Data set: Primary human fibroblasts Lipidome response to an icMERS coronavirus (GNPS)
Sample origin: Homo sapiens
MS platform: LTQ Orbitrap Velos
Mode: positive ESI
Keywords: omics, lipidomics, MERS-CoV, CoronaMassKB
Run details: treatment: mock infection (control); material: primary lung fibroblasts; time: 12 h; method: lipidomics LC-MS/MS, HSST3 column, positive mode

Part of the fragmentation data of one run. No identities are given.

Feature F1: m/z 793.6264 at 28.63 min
idx	mz	Relative intensity
1	454.148	18
2	481.453	22
3	488.477	16
4	509.423	22
5	513.443	22
6	573.863	19
7	605.552	19
8	606.708	50
9	607.592	26
10	608.726	100
11	610.558	17
12	663.455	27
13	698.804	19
14	706.079	41
15	733.633	19
16	734.639	20
17	735.819	32
18	761.733	38
19	763.658	28
20	775.703	95
21	776.750	28
22	785.059	41

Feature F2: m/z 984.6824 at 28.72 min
idx	mz	Relative intensity
1	199.089	22
2	227.140	100
3	227.999	5
4	255.299	3
5	283.254	4
6	305.232	2
7	331.220	6
8	337.350	5
9	359.367	4
10	393.230	3
11	441.380	3
12	459.364	4
13	485.468	2
14	531.443	3
15	575.643	2
16	657.535	2
17	741.617	3
18	949.864	3
19	954.027	2
20	966.975	7
21	967.775	45
22	968.767	3

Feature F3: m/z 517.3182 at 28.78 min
idx	mz	Relative intensity
1	251.158	10
2	311.383	23
3	354.910	7
4	356.327	8
5	377.288	37
6	387.306	6
7	391.283	26
8	395.395	7
9	405.340	9
10	415.386	7
11	443.363	14
12	457.408	16
13	459.470	25
14	461.411	30
15	471.336	15
16	473.443	15
17	480.925	6
18	482.274	11
19	498.548	7
20	499.493	100
21	500.490	26
22	508.933	34

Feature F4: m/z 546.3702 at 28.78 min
idx	mz	Relative intensity
1	104.107	52
2	106.888	4
3	121.065	5
4	129.102	3
5	133.086	18
6	146.981	12
7	165.091	12
8	171.139	5
9	177.111	6
10	181.184	3
11	209.119	4
12	210.184	7
13	219.173	4
14	245.753	4
15	247.203	10
16	286.916	4
17	291.231	14
18	341.302	5
19	403.198	8
20	487.278	100
21	510.073	4
22	528.496	4

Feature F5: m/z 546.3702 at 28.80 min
idx	mz	Relative intensity
1	315.292	2
2	408.494	2
3	418.090	3
4	445.513	3
5	457.738	3
6	459.335	15
7	461.275	3
8	470.562	3
9	483.447	3
10	486.404	8
11	487.315	27
12	488.432	3
13	490.550	2
14	501.351	5
15	503.328	3
16	510.417	3
17	511.340	5
18	514.420	2
19	527.626	7
20	528.480	34
21	529.398	100
22	537.844	11

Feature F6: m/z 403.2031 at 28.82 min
idx	mz	Relative intensity
1	253.163	1
2	283.320	2
3	291.074	6
4	329.174	7
5	333.335	1
6	345.331	1
7	347.151	100
8	348.073	4
9	368.373	1
10	384.396	3
11	385.364	15

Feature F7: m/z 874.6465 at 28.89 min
idx	mz	Relative intensity
1	184.141	1
2	311.348	52
3	353.353	2
4	355.429	3
5	399.385	2
6	443.375	5
7	487.534	2
8	518.042	2
9	590.304	2
10	689.764	60
11	769.810	3
12	787.721	12
13	788.778	2
14	802.714	1
15	813.781	3
16	814.737	2
17	815.749	2
18	816.691	2
19	839.060	2
20	839.770	2
21	856.531	10
22	857.734	100

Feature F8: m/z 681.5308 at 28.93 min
idx	mz	Relative intensity
1	102.067	3
2	102.127	3
3	117.091	5
4	124.080	3
5	133.085	40
6	177.111	17
7	184.072	12
8	199.125	3
9	221.138	4
10	265.162	2
11	310.278	2
12	376.257	5
13	400.043	2
14	405.704	2
15	475.260	2
16	475.410	2
17	484.311	2
18	497.900	2
19	510.367	24
20	585.514	2
21	594.424	100
22	681.533	19

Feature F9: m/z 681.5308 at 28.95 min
idx	mz	Relative intensity
1	177.146	1
2	355.859	1
3	385.332	1
4	399.817	1
5	516.132	1
6	547.060	5
7	591.598	2
8	593.578	3
9	594.533	100
10	595.347	1
11	597.437	2
12	606.991	2
13	620.354	1
14	621.734	3
15	623.682	2
16	637.481	1
17	645.866	2
18	649.534	3
19	651.703	1
20	663.610	8
21	664.686	5
22	673.244	58

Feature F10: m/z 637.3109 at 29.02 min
idx	mz	Relative intensity
1	133.086	3
2	147.116	3
3	165.031	26
4	229.098	4
5	239.082	4
6	241.062	11
7	297.124	17
8	337.023	4
9	353.187	100
10	393.085	8
11	469.113	2
12	469.157	3
13	525.159	8
14	525.223	21
15	581.216	10
16	581.284	62

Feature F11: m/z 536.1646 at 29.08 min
idx	mz	Relative intensity
1	104.107	2
2	147.065	2
3	149.044	51
4	167.055	16
5	221.084	10
6	223.063	10
7	225.042	4
8	239.094	7
9	281.051	60
10	283.030	1
11	297.082	1
12	299.061	100
13	326.965	5
14	341.017	8
15	344.975	21
16	355.069	3
17	359.028	15
18	415.036	45
19	503.107	3

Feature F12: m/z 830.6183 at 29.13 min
idx	mz	Relative intensity
1	133.085	11
2	177.111	1
3	184.073	3
4	311.293	100

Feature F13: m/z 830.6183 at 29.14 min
idx	mz	Relative intensity
1	309.168	1
2	311.345	53
3	353.246	1
4	355.410	2
5	443.451	5
6	503.393	1
7	645.785	1
8	725.753	2
9	743.725	3
10	769.697	1
11	771.660	3
12	812.782	8
13	813.728	100
14	814.609	2

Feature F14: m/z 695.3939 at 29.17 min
idx	mz	Relative intensity
1	438.449	1
2	521.684	1
3	533.401	1
4	580.809	2
5	593.517	2
6	594.618	13
7	595.380	2
8	597.421	3
9	619.678	2
10	621.022	1
11	621.653	3
12	632.384	1
13	635.608	4
14	637.432	100
15	638.422	3
16	639.536	2
17	649.686	1
18	651.685	1
19	663.578	2
20	675.135	1
21	677.515	13
22	678.604	3

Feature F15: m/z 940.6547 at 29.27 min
idx	mz	Relative intensity
1	199.140	54
2	227.173	100
3	243.212	4
4	271.246	3
5	331.304	4
6	359.429	4
7	459.461	3
8	469.369	2
9	487.459	5
10	503.479	7
11	531.543	5
12	566.262	8
13	575.714	2
14	697.645	3
15	725.636	2
16	852.832	2
17	853.857	3
18	855.185	2
19	855.984	2
20	856.787	4
21	922.474	3
22	923.701	48

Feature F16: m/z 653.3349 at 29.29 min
idx	mz	Relative intensity
1	161.036	2
2	171.137	17
3	172.141	4
4	199.168	2
5	227.082	1
6	227.200	16
7	228.203	5
8	255.077	2
9	281.129	3
10	283.145	1
11	311.140	3
12	337.192	3
13	353.186	3
14	367.202	10
15	385.212	2
16	391.106	1
17	447.168	5
18	510.367	1
19	541.209	2
20	597.272	23
21	621.309	2
22	653.334	100

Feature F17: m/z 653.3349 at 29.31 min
idx	mz	Relative intensity
1	171.047	20
2	172.072	3
3	199.128	3
4	227.164	38
5	228.212	11
6	255.151	2
7	311.220	3
8	337.250	2
9	367.214	3
10	385.265	3
11	391.184	3
12	447.294	8
13	541.350	3
14	581.970	8
15	594.526	18
16	595.558	11
17	597.346	100
18	598.292	6
19	621.391	6
20	635.495	12
21	636.498	4
22	645.165	2

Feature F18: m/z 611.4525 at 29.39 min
idx	mz	Relative intensity
1	149.044	13
2	150.043	2
3	167.055	3
4	221.084	21
5	222.084	10
6	239.094	12
7	240.095	7
8	281.050	9
9	282.051	7
10	285.009	12
11	286.009	10
12	299.061	15
13	300.061	13
14	355.069	70
15	356.069	100
16	400.983	4
17	401.983	8
18	415.035	5
19	416.036	13
20	418.993	3
21	419.995	5
22	490.055	5

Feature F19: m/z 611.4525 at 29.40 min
idx	mz	Relative intensity
1	221.173	4
2	222.155	3
3	267.104	2
4	281.107	5
5	282.158	4
6	283.232	1
7	355.137	78
8	356.120	97
9	357.104	24
10	371.180	5
11	372.183	6
12	416.225	1
13	523.492	2
14	526.769	1
15	551.491	3
16	553.486	2
17	577.230	2
18	578.198	5
19	579.370	3
20	593.424	9
21	594.538	100
22	595.712	3

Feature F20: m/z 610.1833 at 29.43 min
idx	mz	Relative intensity
1	147.065	1
2	149.044	24
3	167.055	7
4	221.083	31
5	225.042	3
6	239.094	19
7	266.998	6
8	268.977	2
9	281.050	17
10	285.009	46
11	299.061	29
12	309.276	1
13	326.964	2
14	339.037	2
15	344.975	8
16	355.068	100
17	359.028	2
18	373.079	2
19	400.983	15
20	415.035	9
21	418.994	11
22	489.055	1

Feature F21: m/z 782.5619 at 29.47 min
idx	mz	Relative intensity
1	184.128	1
2	311.340	20
3	599.689	1
4	721.789	1
5	723.717	11
6	765.622	100
7	766.541	2

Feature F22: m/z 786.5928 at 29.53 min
idx	mz	Relative intensity
1	133.086	11
2	177.111	2
3	184.073	42
4	207.997	2
5	311.293	100

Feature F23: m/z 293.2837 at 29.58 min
idx	mz	Relative intensity
1	95.085	45
2	97.065	38
3	97.101	47
4	107.085	32
5	109.101	67
6	111.080	23
7	111.116	23
8	121.101	40
9	123.080	10
10	123.116	63
11	125.096	45
12	135.116	28
13	137.132	27
14	139.111	17
15	149.132	31
16	151.147	14
17	163.148	11
18	167.142	23
19	177.163	13
20	191.178	22
21	275.273	11
22	293.280	100

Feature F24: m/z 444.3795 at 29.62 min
idx	mz	Relative intensity
1	223.209	8
2	230.224	8
3	272.280	6
4	318.187	29
5	345.312	12
6	356.394	7
7	359.284	14
8	367.322	8
9	370.339	10
10	381.432	7
11	383.292	7
12	384.242	44
13	385.382	15
14	387.383	8
15	388.353	43
16	409.304	12
17	410.235	6
18	416.491	6
19	426.390	100
20	427.335	95
21	428.355	6
22	429.213	14

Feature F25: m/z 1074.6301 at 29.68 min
idx	mz	Relative intensity
1	265.183	10
2	361.338	5
3	428.083	7
4	549.523	18
5	600.450	8
6	667.550	6
7	782.838	7
8	788.767	8
9	804.905	6
10	833.526	100
11	959.703	8
12	989.654	21
13	1014.044	5
14	1016.631	11
15	1030.815	6
16	1039.780	16
17	1042.631	6
18	1048.992	6
19	1056.283	8
20	1057.210	26
21	1058.040	13
22	1059.196	8

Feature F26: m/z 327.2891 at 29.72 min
idx	mz	Relative intensity
1	81.080	3
2	97.071	3
3	109.118	4
4	123.121	4
5	137.145	4
6	151.104	2
7	165.138	2
8	175.037	2
9	177.160	2
10	243.213	4
11	250.989	14
12	253.207	20
13	267.256	3
14	268.334	5
15	269.262	27
16	271.274	31
17	281.249	2
18	282.225	4
19	299.339	10
20	309.383	45
21	310.314	3
22	327.284	100

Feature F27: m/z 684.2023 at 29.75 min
idx	mz	Relative intensity
1	149.044	32
2	167.055	8
3	207.031	3
4	221.083	34
5	223.063	6
6	225.042	28
7	239.094	22
8	266.998	3
9	281.050	11
10	285.009	25
11	295.101	3
12	299.061	19
13	315.226	7
14	341.017	54
15	342.995	3
16	355.068	53
17	359.027	100
18	400.983	9
19	418.994	7
20	429.087	28
21	475.002	5
22	552.605	3

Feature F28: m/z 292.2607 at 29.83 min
idx	mz	Relative intensity
1	83.054	2
2	109.139	3
3	119.929	3
4	123.097	8
5	165.133	14
6	171.144	5
7	178.216	9
8	207.258	11
9	208.125	6
10	218.139	15
11	232.221	13
12	236.172	13
13	246.285	5
14	247.103	8
15	248.213	16
16	256.194	7
17	257.101	7
18	260.318	38
19	274.230	100
20	275.208	81
21	289.355	4

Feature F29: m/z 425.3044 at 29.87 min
idx	mz	Relative intensity
1	140.186	10
2	211.109	17
3	239.238	4
4	267.289	51
5	271.312	4
6	303.329	6
7	323.266	100
8	324.032	4
9	337.285	4
10	341.388	3
11	350.435	3
12	351.327	11
13	365.347	17
14	367.275	6
15	369.278	73
16	379.244	6
17	381.379	41
18	389.415	7
19	397.377	14
20	406.393	9
21	407.487	89
22	408.402	8

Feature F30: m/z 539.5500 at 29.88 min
idx	mz	Relative intensity
1	149.044	100
2	150.043	23
3	151.041	30
4	167.055	22
5	184.073	28
6	223.079	10
7	270.278	24
8	281.051	26
9	282.051	53
10	283.048	48
11	284.048	34
12	284.265	18
13	299.061	48
14	300.062	69
15	301.058	73
16	302.059	74
17	345.977	19
18	346.973	30
19	347.973	39
20	361.024	10
21	362.027	11
22	418.033	28

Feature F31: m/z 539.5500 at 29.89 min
idx	mz	Relative intensity
1	253.221	1
2	270.279	100
3	271.121	4
4	281.123	3
5	282.082	3
6	283.186	4
7	284.093	4
8	353.266	1
9	423.476	1
10	437.425	2
11	451.463	2
12	465.392	2
13	479.421	8
14	481.451	4
15	483.169	2
16	503.437	2
17	505.520	2
18	506.204	18
19	507.299	4
20	521.369	24
21	522.255	70
22	523.259	14

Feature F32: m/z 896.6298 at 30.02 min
idx	mz	Relative intensity
1	199.149	61
2	227.183	100
3	243.227	2
4	271.293	2
5	331.277	2
6	359.321	2
7	459.449	7
8	487.451	5
9	503.445	3
10	531.393	3
11	547.497	2
12	612.363	2
13	689.888	3
14	711.740	6
15	798.697	2
16	809.698	6
17	810.693	2
18	811.752	2
19	838.675	2
20	860.832	2
21	879.037	6
22	879.827	40

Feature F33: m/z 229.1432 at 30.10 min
idx	mz	Relative intensity
1	121.102	1
2	138.135	2
3	140.925	1
4	151.162	2
5	155.182	4
6	165.191	1
7	171.089	2
8	175.181	2
9	176.202	33
10	183.220	3
11	193.155	3
12	194.149	93
13	209.230	1
14	210.267	3
15	211.188	34
16	212.149	100
17	213.129	2

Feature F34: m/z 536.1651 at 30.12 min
idx	mz	Relative intensity
1	104.107	2
2	147.065	3
3	149.044	51
4	167.055	15
5	221.084	11
6	223.063	10
7	225.042	4
8	239.094	7
9	281.050	59
10	297.082	1
11	299.061	100
12	326.965	5
13	341.017	8
14	344.975	21
15	355.069	2
16	359.028	16
17	415.035	47
18	503.105	3

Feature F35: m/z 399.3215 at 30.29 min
idx	mz	Relative intensity
1	111.066	3
2	129.030	10
3	199.111	13
4	215.126	3
5	241.196	3
6	245.236	4
7	255.216	72
8	269.244	4
9	273.191	28
10	287.191	7
11	294.977	3
12	299.184	100
13	325.293	3
14	339.410	5
15	341.318	4
16	343.238	28
17	353.354	6
18	363.414	5
19	371.327	11
20	381.299	53
21	382.389	29
22	390.676	3

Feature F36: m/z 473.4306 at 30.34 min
idx	mz	Relative intensity
1	197.204	6
2	227.169	7
3	267.115	6
4	289.221	6
5	329.333	6
6	341.247	6
7	342.652	11
8	343.373	7
9	347.331	7
10	367.241	10
11	385.067	7
12	413.380	15
13	416.397	8
14	417.282	50
15	427.351	7
16	437.348	8
17	445.455	10
18	455.389	100
19	456.274	50
20	457.146	10
21	464.329	7
22	465.123	7

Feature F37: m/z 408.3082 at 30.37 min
idx	mz	Relative intensity
1	123.133	6
2	191.208	4
3	220.248	16
4	222.219	18
5	249.255	26
6	250.204	45
7	266.250	36
8	270.290	4
9	281.334	6
10	295.278	4
11	296.189	6
12	348.358	6
13	349.408	4
14	361.308	6
15	362.405	50
16	363.359	4
17	366.433	7
18	372.347	10
19	373.290	4
20	376.421	5
21	390.426	100
22	391.456	25

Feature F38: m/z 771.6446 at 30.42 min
idx	mz	Relative intensity
1	184.101	44
2	385.194	19
3	539.421	22
4	541.606	25
5	625.483	19
6	630.858	23
7	639.584	27
8	659.615	44
9	671.684	18
10	673.645	100
11	681.512	41
12	687.672	21
13	697.660	20
14	699.102	22
15	711.652	42
16	712.638	64
17	713.669	24
18	728.631	21
19	737.475	22
20	739.614	36
21	753.693	71
22	754.667	68

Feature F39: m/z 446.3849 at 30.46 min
idx	mz	Relative intensity
1	136.993	3
2	173.102	2
3	226.227	6
4	288.262	3
5	317.333	3
6	320.335	3
7	329.305	6
8	342.000	7
9	361.281	3
10	372.456	2
11	373.356	16
12	386.217	3
13	388.375	3
14	391.195	3
15	400.492	5
16	411.389	9
17	418.419	3
18	420.767	2
19	428.397	40
20	429.259	35
21	430.137	100
22	437.991	3

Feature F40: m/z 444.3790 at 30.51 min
idx	mz	Relative intensity
1	135.063	12
2	221.143	14
3	223.114	52
4	224.209	45
5	257.302	28
6	285.278	28
7	286.165	11
8	299.338	14
9	311.250	60
10	359.217	23
11	368.456	12
12	371.139	15
13	385.255	15
14	386.395	29
15	387.362	13
16	388.365	43
17	391.325	11
18	399.295	17
19	416.339	20
20	426.461	100
21	427.366	53
22	428.393	17

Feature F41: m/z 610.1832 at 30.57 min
idx	mz	Relative intensity
1	149.044	43
2	167.055	13
3	171.137	20
4	172.141	9
5	221.083	48
6	225.042	6
7	227.200	17
8	228.203	13
9	239.094	34
10	266.998	12
11	281.050	26
12	285.009	91
13	299.061	49
14	306.180	8
15	307.188	13
16	326.964	3
17	344.975	16
18	355.069	100
19	359.027	4
20	400.983	24
21	415.035	8
22	418.994	18

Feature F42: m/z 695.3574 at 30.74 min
idx	mz	Relative intensity
1	311.298	21
2	312.353	10
3	507.612	8
4	537.559	24
5	563.530	7
6	583.526	9
7	593.525	75
8	594.386	10
9	597.722	19
10	608.660	22
11	619.593	9
12	621.629	18
13	633.529	12
14	635.487	20
15	636.503	9
16	637.525	21
17	639.446	100
18	663.607	50
19	676.726	14
20	677.542	71
21	678.538	89
22	686.271	17

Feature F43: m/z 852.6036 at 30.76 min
idx	mz	Relative intensity
1	199.127	63
2	199.812	2
3	227.135	100
4	228.051	2
5	243.117	2
6	331.332	2
7	359.297	3
8	459.461	4
9	469.533	1
10	487.394	6
11	503.468	1
12	531.423	3
13	575.627	1
14	609.424	2
15	653.691	1
16	667.858	2
17	681.609	1
18	765.637	7
19	767.257	1
20	817.628	2
21	834.508	3
22	835.649	45

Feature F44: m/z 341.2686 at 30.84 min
idx	mz	Relative intensity
1	111.141	2
2	135.094	2
3	181.182	2
4	183.151	2
5	191.203	2
6	197.162	3
7	209.068	3
8	211.257	2
9	221.253	2
10	229.144	7
11	243.304	2
12	249.305	5
13	253.247	5
14	257.271	2
15	266.234	2
16	281.328	15
17	285.247	11
18	305.283	8
19	309.287	12
20	310.111	2
21	313.375	3
22	323.342	100

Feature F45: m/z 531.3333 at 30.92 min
idx	mz	Relative intensity
1	99.958	1
2	109.101	3
3	123.117	2
4	164.917	2
5	191.142	2
6	249.923	1
7	264.916	2
8	308.150	2
9	309.160	15
10	339.241	2
11	345.125	2
12	385.188	2
13	401.183	4
14	418.291	5
15	419.199	5
16	419.302	2
17	436.309	1
18	441.254	9
19	443.236	4
20	445.399	1
21	473.288	1
22	475.258	100

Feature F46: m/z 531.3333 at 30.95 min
idx	mz	Relative intensity
1	313.333	1
2	357.269	1
3	383.352	1
4	401.268	2
5	415.408	1
6	419.329	2
7	441.412	3
8	446.296	1
9	469.502	1
10	471.304	4
11	473.388	4
12	474.544	2
13	475.316	100
14	476.361	2
15	477.433	1
16	485.513	1
17	487.423	2
18	495.673	2
19	499.382	1
20	512.563	2
21	513.455	18
22	514.370	2

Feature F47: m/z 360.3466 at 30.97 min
idx	mz	Relative intensity
1	97.074	14
2	99.073	7
3	113.149	7
4	115.035	100
5	127.113	9
6	141.063	5
7	151.154	6
8	153.166	4
9	165.217	3
10	191.197	5
11	192.018	5
12	255.303	3
13	263.043	9
14	277.238	4
15	290.256	4
16	304.301	8
17	305.084	66
18	307.147	12
19	319.079	9
20	325.292	8
21	342.383	26
22	343.255	27

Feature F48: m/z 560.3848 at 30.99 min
idx	mz	Relative intensity
1	151.132	4
2	251.192	4
3	253.246	7
4	393.419	4
5	397.454	6
6	473.473	27
7	475.495	19
8	484.481	7
9	497.069	8
10	497.677	6
11	499.733	13
12	500.903	17
13	502.487	20
14	503.315	4
15	518.502	4
16	524.575	11
17	525.498	24
18	528.508	9
19	541.884	35
20	542.523	90
21	543.499	100
22	544.267	5

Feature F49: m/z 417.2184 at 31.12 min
idx	mz	Relative intensity
1	305.140	4
2	319.166	5
3	358.416	1
4	361.166	100
5	362.233	3
6	363.196	13
7	375.260	8
8	398.486	1
9	399.342	6
10	400.339	1

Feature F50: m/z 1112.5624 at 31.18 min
idx	mz	Relative intensity
1	311.141	22
2	417.473	21
3	459.783	34
4	502.412	36
5	552.410	46
6	748.662	30
7	756.570	24
8	780.805	41
9	833.656	19
10	1023.740	30
11	1024.737	41
12	1025.740	72
13	1032.285	35
14	1045.488	41
15	1050.435	26
16	1063.930	100
17	1078.005	27
18	1080.748	34
19	1085.902	65
20	1089.591	33
21	1094.620	53
22	1095.827	54

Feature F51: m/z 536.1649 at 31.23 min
idx	mz	Relative intensity
1	147.065	3
2	149.044	49
3	167.055	14
4	221.083	10
5	223.063	11
6	225.042	3
7	239.094	6
8	281.050	58
9	283.029	1
10	297.082	1
11	299.061	100
12	326.965	4
13	341.017	8
14	344.975	20
15	355.068	2
16	359.027	15
17	415.035	46
18	503.106	3

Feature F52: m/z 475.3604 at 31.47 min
idx	mz	Relative intensity
1	109.101	2
2	123.116	1
3	151.148	1
4	195.137	19
5	196.140	14
6	306.095	2
7	307.098	2
8	321.114	1
9	325.308	2
10	326.312	2
11	332.193	1
12	361.154	3
13	362.158	17
14	363.161	25
15	365.177	2
16	377.178	1
17	417.211	2
18	418.220	28
19	419.223	100
20	475.361	5

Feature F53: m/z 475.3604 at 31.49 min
idx	mz	Relative intensity
1	331.271	1
2	332.246	2
3	417.429	1
4	418.288	11
5	419.266	37
6	419.929	1
7	456.662	2
8	457.687	12
9	458.391	100
10	459.118	3

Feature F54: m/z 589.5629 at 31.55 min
idx	mz	Relative intensity
1	306.327	100
2	311.332	31
3	319.330	10
4	445.753	8
5	458.544	25
6	477.348	21
7	501.462	19
8	502.595	17
9	503.854	12
10	515.487	9
11	529.548	22
12	530.469	16
13	531.484	33
14	533.506	8
15	545.816	13
16	547.673	10
17	553.598	13
18	554.603	11
19	557.566	24
20	571.487	85
21	572.469	54
22	573.549	11

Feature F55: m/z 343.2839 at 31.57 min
idx	mz	Relative intensity
1	101.120	6
2	119.080	22
3	196.934	2
4	211.194	3
5	217.214	9
6	231.127	67
7	231.801	3
8	243.183	13
9	247.105	3
10	255.241	3
11	256.317	3
12	259.252	4
13	269.279	11
14	285.200	2
15	287.206	12
16	297.373	4
17	299.367	11
18	307.369	7
19	311.319	3
20	313.342	3
21	315.388	4
22	325.339	100

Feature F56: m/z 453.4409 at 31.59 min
idx	mz	Relative intensity
1	191.126	8
2	210.262	5
3	233.107	53
4	244.167	9
5	321.366	6
6	327.236	7
7	339.263	5
8	355.395	6
9	365.118	8
10	369.108	8
11	379.395	8
12	393.408	29
13	394.450	6
14	395.419	5
15	397.410	7
16	406.782	6
17	408.472	4
18	411.239	10
19	417.457	19
20	421.490	12
21	435.402	100
22	436.459	43

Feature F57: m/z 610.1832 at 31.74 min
idx	mz	Relative intensity
1	133.085	4
2	147.065	1
3	149.044	23
4	167.055	7
5	221.083	31
6	225.042	4
7	239.094	19
8	266.998	5
9	268.978	1
10	281.050	16
11	285.009	44
12	299.061	25
13	307.188	2
14	311.293	100
15	326.963	2
16	339.038	2
17	344.975	7
18	355.068	93
19	400.983	13
20	415.035	9
21	418.994	10
22	525.388	2

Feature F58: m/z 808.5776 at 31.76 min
idx	mz	Relative intensity
1	99.044	2
2	111.044	2
3	146.981	1
4	155.070	2
5	171.137	1
6	184.073	18
7	199.168	98
8	227.199	100
9	255.231	1

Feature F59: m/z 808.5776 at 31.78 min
idx	mz	Relative intensity
1	184.066	6
2	199.129	58
3	227.176	100
4	227.969	2
5	255.301	2
6	331.253	1
7	359.404	2
8	459.357	3
9	487.374	6
10	503.506	1
11	525.394	1
12	531.500	2
13	609.372	2
14	623.708	6
15	625.669	2
16	721.547	6
17	723.624	2
18	749.647	10
19	789.897	2
20	790.740	9
21	791.652	55
22	792.294	2

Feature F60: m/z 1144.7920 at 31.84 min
idx	mz	Relative intensity
1	255.236	7
2	271.223	11
3	355.259	4
4	359.330	10
5	419.191	5
6	465.474	3
7	481.407	3
8	487.397	10
9	531.512	10
10	557.440	3
11	601.522	7
12	617.699	3
13	619.506	4
14	645.678	3
15	663.568	4
16	707.565	5
17	733.736	3
18	751.700	6
19	901.751	20
20	945.766	9
21	1127.036	13
22	1127.854	100

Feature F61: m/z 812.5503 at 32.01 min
idx	mz	Relative intensity
1	171.115	2
2	184.122	4
3	199.099	35
4	207.944	39
5	227.162	60
6	255.194	16
7	454.360	4
8	605.642	51
9	606.474	2
10	627.616	100
11	628.556	2
12	629.766	2
13	645.719	2
14	714.768	22
15	725.701	59
16	726.548	3
17	727.556	2
18	738.135	3
19	753.679	5
20	754.625	2
21	794.639	8
22	795.707	10

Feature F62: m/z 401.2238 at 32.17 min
idx	mz	Relative intensity
1	213.075	2
2	233.193	2
3	247.229	2
4	259.283	3
5	261.222	2
6	275.239	4
7	279.271	2
8	289.234	3
9	311.306	24
10	317.262	2
11	327.252	2
12	328.381	2
13	338.070	3
14	345.187	100
15	346.200	9
16	355.423	5
17	357.355	2
18	359.290	3
19	382.409	7
20	383.382	40
21	384.337	9
22	392.733	4

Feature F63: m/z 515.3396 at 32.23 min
idx	mz	Relative intensity
1	347.139	4
2	385.191	3
3	403.202	20
4	441.254	32
5	459.264	100
6	497.316	3
